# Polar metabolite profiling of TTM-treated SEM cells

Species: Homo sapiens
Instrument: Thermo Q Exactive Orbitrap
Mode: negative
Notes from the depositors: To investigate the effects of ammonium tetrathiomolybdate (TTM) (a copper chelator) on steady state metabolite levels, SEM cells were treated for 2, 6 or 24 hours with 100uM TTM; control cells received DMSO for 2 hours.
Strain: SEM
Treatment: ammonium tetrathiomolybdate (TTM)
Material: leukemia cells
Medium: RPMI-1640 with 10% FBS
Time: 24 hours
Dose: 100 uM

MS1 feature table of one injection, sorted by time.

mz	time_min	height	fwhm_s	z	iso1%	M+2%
320.997	8.19	2.5e6	18	-	-	-
291.083	8.19	2.4e6	17	-	-	-
161.026	8.19	1.4e6	28	-	-	-
331.067	8.19	1.1e6	14	-	-	-
118.014	8.21	2.6e6	9	-	-	-
244.046	8.21	2.5e6	18	-	-	-
145.014	8.21	2.0e6	32	-	-	-
309.053	8.21	1.6e6	9	-	-	-
163.032	8.21	1.5e6	5	-	-	-
396.971	8.21	1.2e6	8	-	-	-
119.035	8.21	1.1e6	6	-	-	-
318.083	8.23	1.4e6	14	-	-	-
362.992	8.23	1.2e6	16	-	-	-
72.993	8.23	8.3e5	10	-	-	-
251.046	8.23	4.9e5	16	-	-	-
189.051	8.25	1.8e6	16	-	-	-
309.082	8.25	1.7e6	9	-	-	-
134.866	8.25	9.7e5	8	-	-	-
351.002	8.25	9.7e5	14	-	-	-
83.014	8.25	6.4e5	18	-	-	-
356.055	8.27	1.2e6	10	-	-	-
285.025	8.27	8.2e5	14	-	-	-
309.082	8.29	1.7e6	92	-	-	-
369.013	8.29	1.6e6	16	-	-	-
393.078	8.29	1.4e6	11	-	-	-
262.056	8.29	8.3e5	15	-	-	-
377.033	8.29	8.2e5	8	-	-	-
187.025	8.29	6.1e5	14	-	-	-
213.981	8.31	1.3e6	49	-	-	-
111.008	8.31	8.9e5	17	-	-	-
135.894	8.31	5.9e5	10	-	-	-
85.999	8.31	4.0e5	8	-	-	-
586.991	8.32	1.5e6	14	-	-	-
152.996	8.32	9.3e5	17	-	-	-
485.077	8.32	6.9e5	15	-	-	-
385.062	8.32	6.6e5	12	-	-	-
226.012	8.32	6.5e5	6	-	-	-
194.038	8.32	5.7e5	10	-	-	-
112.985	8.34	2.2e6	22	-	-	-
212.056	8.34	1.8e6	16	-	-	-
136.891	8.34	1.7e6	22	-	-	-
405.028	8.34	1.3e6	12	-	-	-
299.040	8.34	6.0e5	21	-	-	-
211.024	8.34	5.7e5	13	-	-	-
232.046	8.34	5.6e5	8	-	-	-
305.032	8.36	3.1e6	10	-	-	-
390.036	8.36	1.6e6	13	-	-	-
219.031	8.36	1.3e6	18	-	-	-
320.070	8.36	1.2e6	6	-	-	-
183.006	8.36	9.9e5	18	-	-	-
279.073	8.36	9.8e5	12	-	-	-
309.053	8.36	9.4e5	13	-	-	-
131.023	8.36	7.9e5	13	-	-	-
148.033	8.36	5.0e5	12	-	-	-
140.035	8.36	4.9e5	28	-	-	-
132.868	8.38	3.3e6	24	-	-	-
362.041	8.38	2.8e6	15	-	-	-
134.865	8.38	1.8e6	18	-	-	-
170.045	8.38	1.1e6	17	-	-	-
210.040	8.38	7.6e5	14	-	-	-
171.030	8.38	7.5e5	18	-	-	-
145.050	8.38	7.4e5	28	-	-	-
194.996	8.38	5.5e5	17	-	-	-
236.077	8.42	1.5e6	29	-	-	-
193.815	8.42	1.0e6	10	-	-	-
215.032	8.42	9.2e5	28	-	-	-
101.061	8.42	6.4e5	127	-	-	-
333.046	8.42	5.6e5	21	-	-	-
141.019	8.42	4.9e5	10	-	-	-
357.030	8.42	4.8e5	10	-	-	-
273.061	8.42	4.4e5	16	-	-	-
271.045	8.42	4.1e5	17	-	-	-
164.836	8.44	2.7e6	12	-	-	-
201.802	8.44	2.7e6	9	-	-	-
426.936	8.44	2.5e6	5	-	-	-
279.040	8.44	2.4e6	10	-	-	-
259.984	8.44	2.2e6	5	-	-	-
136.863	8.44	1.4e6	13	-	-	-
276.987	8.44	1.1e6	6	-	-	-
546.956	8.44	1.1e6	16	-	-	-
217.083	8.44	1.1e6	17	-	-	-
379.069	8.44	1.1e6	23	-	-	-
239.003	8.44	9.6e5	16	-	-	-
260.992	8.44	9.5e5	8	-	-	-
407.063	8.44	9.3e5	23	-	-	-
183.030	8.44	7.8e5	26	-	-	-
171.102	8.44	7.2e5	76	-	-	-
158.846	8.44	6.8e5	7	-	-	-
423.077	8.44	6.4e5	16	-	-	-
171.066	8.44	5.3e5	13	-	-	-
279.178	8.44	4.4e5	8	-	-	-
136.040	8.44	3.9e5	8	-	-	-
169.050	8.44	3.4e5	8	-	-	-
153.019	8.46	4.1e5	14	-	-	-
345.074	8.46	2.8e5	6	-	-	-
264.072	8.48	1.4e6	23	-	-	-
436.077	8.48	7.6e5	22	-	-	-
143.071	8.48	6.1e5	38	-	-	-
375.073	8.48	5.9e5	10	-	-	-
157.087	8.48	5.7e5	99	-	-	-
183.049	8.50	3.3e5	9	-	-	-
118.004	8.50	3.0e5	9	-	-	-
227.201	8.50	2.9e5	7	-	-	-
294.082	8.50	2.7e5	8	-	-	-
220.046	8.52	3.0e6	18	-	-	-
160.025	8.52	1.3e6	21	-	-	-
171.139	8.52	1.1e6	45	-	-	-
429.088	8.52	1.0e6	16	-	-	-
206.066	8.52	1.0e6	56	-	-	-
168.984	8.52	9.4e5	61	-	-	-
364.068	8.52	7.8e5	13	-	-	-
465.068	8.52	5.8e5	20	-	-	-
252.072	8.52	3.8e5	9	-	-	-
148.994	8.52	2.4e5	5	-	-	-
437.074	8.54	2.9e6	24	-	-	-
351.073	8.54	2.2e6	10	-	-	-
118.051	8.54	8.8e5	16	-	-	-
213.040	8.54	8.3e5	24	-	-	-
221.066	8.54	7.3e5	17	-	-	-
113.024	8.54	7.2e5	24	-	-	-
409.079	8.54	6.5e5	14	-	-	-
123.061	8.54	6.0e5	16	-	-	-
181.991	8.54	4.5e5	13	-	-	-
371.082	8.54	4.2e5	9	-	-	-
366.969	8.54	4.0e5	12	-	-	-
224.020	8.54	3.8e5	9	-	-	-
401.093	8.56	7.5e5	17	-	-	-
218.067	8.56	6.2e5	17	-	-	-
146.046	8.56	5.7e5	24	-	-	-
195.030	8.56	5.1e5	35	-	-	-
109.029	8.56	3.4e5	9	-	-	-
223.045	8.57	2.9e6	30	-	-	-
131.035	8.57	1.7e6	14	-	-	-
391.088	8.57	8.3e5	16	-	-	-
100.040	8.57	6.0e5	33	-	-	-
157.014	8.57	5.5e5	12	-	-	-
163.908	8.57	5.4e5	12	-	-	-
389.072	8.57	4.9e5	9	-	-	-
161.045	8.57	4.3e5	12	-	-	-
139.984	8.57	4.2e5	8	-	-	-
96.009	8.57	4.1e5	7	-	-	-
114.056	8.57	4.0e5	23	-	-	-
163.061	8.57	3.8e5	9	-	-	-
563.046	8.57	3.3e5	9	-	-	-
419.083	8.57	3.2e5	13	-	-	-
139.003	8.57	2.9e5	12	-	-	-
325.057	8.57	2.7e5	12	-	-	-
301.077	8.59	1.7e6	14	-	-	-
138.985	8.59	1.5e6	5	-	-	-
188.056	8.59	9.4e5	12	-	-	-
353.053	8.59	3.3e5	9	-	-	-
231.062	8.61	2.6e6	14	-	-	-
234.061	8.61	1.3e6	17	-	-	-
397.079	8.61	8.5e5	26	-	-	-
242.079	8.61	8.1e5	9	-	-	-
421.010	8.61	7.9e5	18	-	-	-
390.103	8.61	5.4e5	16	-	-	-
397.109	8.61	4.3e5	6	-	-	-
276.987	8.63	3.2e6	6	-	-	-
165.029	8.63	2.8e6	14	-	-	-
152.989	8.63	2.4e6	6	-	-	-
171.006	8.63	2.1e6	15	-	-	-
350.974	8.63	1.9e6	7	-	-	-
439.148	8.63	1.8e6	13	1	22	-
155.000	8.63	1.8e6	9	-	-	-
260.992	8.63	1.5e6	6	-	-	-
280.028	8.63	1.5e6	23	-	-	-
318.096	8.63	1.4e6	15	-	-	-
325.023	8.63	1.1e6	15	-	-	-
275.013	8.63	9.3e5	44	-	-	-
203.055	8.63	4.8e5	12	-	-	-
233.066	8.63	3.6e5	12	-	-	-
252.033	8.65	9.5e5	20	-	-	-
199.170	8.65	6.3e5	127	-	-	-
87.045	8.65	6.0e5	46	-	-	-
73.029	8.65	4.4e5	17	-	-	-
422.143	8.67	2.0e6	10	-	-	-
130.051	8.67	1.8e6	17	-	-	-
246.061	8.67	8.9e5	17	-	-	-
327.029	8.67	7.4e5	22	-	-	-
393.000	8.67	6.4e5	21	-	-	-
110.024	8.67	6.1e5	36	-	-	-
172.025	8.67	5.3e5	23	-	-	-
396.082	8.67	5.2e5	10	-	-	-
222.999	8.67	4.4e5	13	-	-	-
159.066	8.67	4.4e5	16	-	-	-
122.033	8.67	3.7e5	15	-	-	-
185.045	8.67	3.4e5	15	-	-	-
359.083	8.67	3.4e5	13	-	-	-
126.019	8.67	3.3e5	15	-	-	-
451.021	8.69	2.5e6	13	-	-	-
249.024	8.69	1.2e6	10	-	-	-
191.036	8.69	1.1e6	29	-	-	-
293.068	8.69	9.1e5	24	-	-	-
373.098	8.69	8.1e5	25	-	-	-
108.045	8.69	7.6e5	16	-	-	-
256.095	8.69	6.8e5	13	-	-	-
312.071	8.69	5.0e5	24	-	-	-
135.945	8.69	3.8e5	67	-	-	-
91.731	8.69	3.0e5	16	-	-	-
